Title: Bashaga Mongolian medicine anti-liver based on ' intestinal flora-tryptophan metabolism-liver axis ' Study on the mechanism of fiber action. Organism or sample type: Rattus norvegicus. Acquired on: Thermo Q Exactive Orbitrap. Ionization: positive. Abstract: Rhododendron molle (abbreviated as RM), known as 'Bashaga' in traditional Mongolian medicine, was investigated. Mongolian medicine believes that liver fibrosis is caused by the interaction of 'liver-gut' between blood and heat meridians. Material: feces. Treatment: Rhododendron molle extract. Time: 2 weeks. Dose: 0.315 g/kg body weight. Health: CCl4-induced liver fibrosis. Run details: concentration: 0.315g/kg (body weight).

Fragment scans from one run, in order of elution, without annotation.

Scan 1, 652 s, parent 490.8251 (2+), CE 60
69.0706 22
70.0659 92
71.5173 17
79.0550 28
81.0706 100
91.0549 16
92.3037 76
93.0704 31
95.0859 29
105.0704 24
107.0861 23
123.1170 27
451.4404 20
550.5744 17

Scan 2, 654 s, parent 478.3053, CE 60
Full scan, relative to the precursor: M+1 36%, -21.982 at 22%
54.9253 2
91.0688 2
186.0658 5
187.0730 3
192.1119 5
208.7815 3
280.8490 2
302.8400 2
309.1809 4
311.1155 3
315.2289 100
316.2377 3
478.3050 81

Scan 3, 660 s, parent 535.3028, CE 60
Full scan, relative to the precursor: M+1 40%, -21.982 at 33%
57.0707 5
81.0706 5
145.0180 5
535.3002 100

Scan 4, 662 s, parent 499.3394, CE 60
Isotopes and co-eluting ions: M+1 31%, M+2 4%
59.0392 2
73.0292 2
89.0604 4
95.8643 2
122.1073 2
169.0539 2
499.3347 100

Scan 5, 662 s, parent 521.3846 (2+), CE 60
73.0293 31
73.0655 5
81.0705 3
85.1018 13
87.0446 15
89.0603 100
99.4607 3
102.0683 4
133.0861 45
177.1120 18
198.1993 4
306.5790 3
408.3768 4
453.2683 3

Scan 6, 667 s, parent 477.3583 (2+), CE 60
71.0863 19
73.0291 27
73.0656 3
80.0552 3
81.0705 3
85.1019 11
87.0446 13
89.0602 100
92.3010 3
92.3070 6
102.0680 6
124.0809 4
133.0859 47
177.1122 12

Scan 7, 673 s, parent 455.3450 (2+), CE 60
67.0550 5
69.0705 6
71.0864 29
73.0291 31
81.0706 7
85.1018 14
87.0445 14
89.0603 100
91.0548 6
92.3045 18
95.0859 8
133.0861 29
133.1014 4
177.1123 8

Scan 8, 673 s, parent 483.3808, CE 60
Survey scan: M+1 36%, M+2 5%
69.9973 2
187.0355 11
331.2601 41
483.3815 100

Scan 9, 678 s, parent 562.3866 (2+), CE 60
81.0707 9
83.0497 6
85.1018 2
87.0447 14
89.0603 36
92.3025 6
95.0861 8
99.0447 11
111.0444 6
133.0859 16
155.0702 2
283.2631 100
284.2670 10

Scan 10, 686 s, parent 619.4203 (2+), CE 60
87.0447 19
89.0603 35
92.3037 4
93.0703 9
95.0860 12
97.1017 6
99.0444 20
109.1014 5
111.0446 7
121.1013 4
133.0861 16
177.1122 5
309.2785 100
310.2816 14

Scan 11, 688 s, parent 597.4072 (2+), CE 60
83.0498 7
83.0862 10
87.0446 23
89.0603 37
92.3055 4
93.0704 8
95.0860 12
99.0445 19
111.0444 7
121.1014 4
133.0860 19
155.0702 4
309.2785 100
310.2814 15

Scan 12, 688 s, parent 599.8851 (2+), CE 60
83.0861 11
87.0447 32
89.0602 34
91.0547 10
93.0704 13
95.0861 15
99.0445 22
133.0857 9
309.2785 100
310.2823 16
873.4642 82
874.4666 25
917.4913 12
1005.6329 14

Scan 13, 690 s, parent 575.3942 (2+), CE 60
81.0705 27
83.0497 9
83.0862 10
87.0447 21
89.0603 40
91.0549 8
93.0706 11
95.0860 19
97.1017 6
99.0445 21
109.1014 7
133.0859 19
309.2786 100
310.2815 11

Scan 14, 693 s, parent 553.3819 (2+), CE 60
79.0549 10
81.0705 16
83.0497 7
83.0862 13
87.0445 18
89.0602 42
95.0860 16
97.1018 7
99.0445 19
111.0444 8
133.0859 19
225.0420 8
309.2785 100
310.2812 18

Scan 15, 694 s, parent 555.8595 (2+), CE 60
79.0548 21
81.0707 34
87.0447 20
89.0603 51
91.0579 18
93.0705 16
95.0860 19
99.0448 23
225.0429 18
309.2786 100
310.2816 16
785.4122 92
786.4120 21
829.4247 28

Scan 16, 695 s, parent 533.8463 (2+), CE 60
79.0552 22
81.0706 33
83.0863 16
89.0603 22
93.0705 17
95.0860 24
99.0444 23
309.2788 93
741.3870 100
742.3847 21
785.4103 40
829.5322 14
873.5518 15
917.5760 14

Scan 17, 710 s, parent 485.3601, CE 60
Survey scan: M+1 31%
53.9288 3
69.0112 3
110.1047 3
119.9954 3
140.8858 3
369.8166 3
485.3601 100

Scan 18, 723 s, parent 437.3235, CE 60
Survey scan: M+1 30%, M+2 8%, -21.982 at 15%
92.3041 6
97.3803 1
99.7171 1
151.2116 1
186.4337 1
190.3748 1
437.3234 100

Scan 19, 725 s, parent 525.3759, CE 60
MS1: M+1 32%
58.9352 2
117.9992 2
336.6909 3
482.3000 3
525.3757 100

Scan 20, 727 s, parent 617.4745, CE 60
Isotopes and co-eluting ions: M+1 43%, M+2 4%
81.0703 9
107.1047 8
107.9668 20
319.2247 100
321.2386 80
332.2415 9
572.9391 11
611.1875 9
617.4739 76

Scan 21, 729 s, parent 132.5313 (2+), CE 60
59.9311 10
88.0048 15
88.5071 10
89.0025 100
97.0101 13
98.0077 100
98.5091 7
100.5104 39
107.0128 8
109.5156 11
115.9644 15
117.9598 75
118.9677 30
135.9701 25

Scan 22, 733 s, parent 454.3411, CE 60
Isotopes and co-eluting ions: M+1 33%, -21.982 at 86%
89.0603 6
172.0495 22
217.0572 5
305.2803 19
454.3410 100

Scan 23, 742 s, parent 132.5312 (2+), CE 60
88.0048 12
88.5072 7
89.0025 100
89.5037 6
90.0012 7
97.0101 12
98.0077 83
100.5104 32
107.0128 7
109.5156 10
115.9644 14
117.9598 62
118.9677 22
135.9700 19

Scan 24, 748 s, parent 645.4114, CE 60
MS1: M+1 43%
57.0707 7
59.0501 13
89.0602 30
316.7425 8
327.2295 44
341.1707 8
464.8384 9
530.4940 7
549.7200 7
553.2348 8
645.4054 100

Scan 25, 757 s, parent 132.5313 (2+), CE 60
59.9311 8
88.0048 15
89.0025 100
90.0011 7
97.0100 14
97.5120 8
98.0077 83
100.5104 35
107.0128 8
109.5156 14
115.9644 15
117.9598 76
118.9678 24
135.9701 20

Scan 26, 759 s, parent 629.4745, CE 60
62.9905 5
73.0476 24
79.0217 7
91.0579 100
223.0629 7
225.0425 18
226.0435 9
227.0215 19
228.0217 6
285.0099 7
299.0611 7
355.0687 6
356.0716 8
629.4750 23

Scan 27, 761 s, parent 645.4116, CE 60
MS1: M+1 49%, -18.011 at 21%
57.0705 9
81.0708 8
87.0444 8
89.0604 20
238.9976 11
295.9915 11
322.2150 9
383.3074 10
388.3011 10
542.7532 9
645.4085 100

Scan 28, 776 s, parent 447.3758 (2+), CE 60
67.0550 19
81.0706 9
93.0704 9
107.9671 60
119.0856 10
121.0652 34
122.0677 8
136.0881 15
137.0954 22
138.0999 15
164.0838 26
165.0909 92
166.0943 52
429.3681 100

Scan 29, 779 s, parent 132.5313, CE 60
59.9311 18
73.0292 9
88.0049 14
89.0025 96
90.0013 7
97.0101 9
98.0077 100
99.0065 8
107.0129 12
112.0182 7
115.9643 16
117.9598 81
118.9676 36
119.9572 5
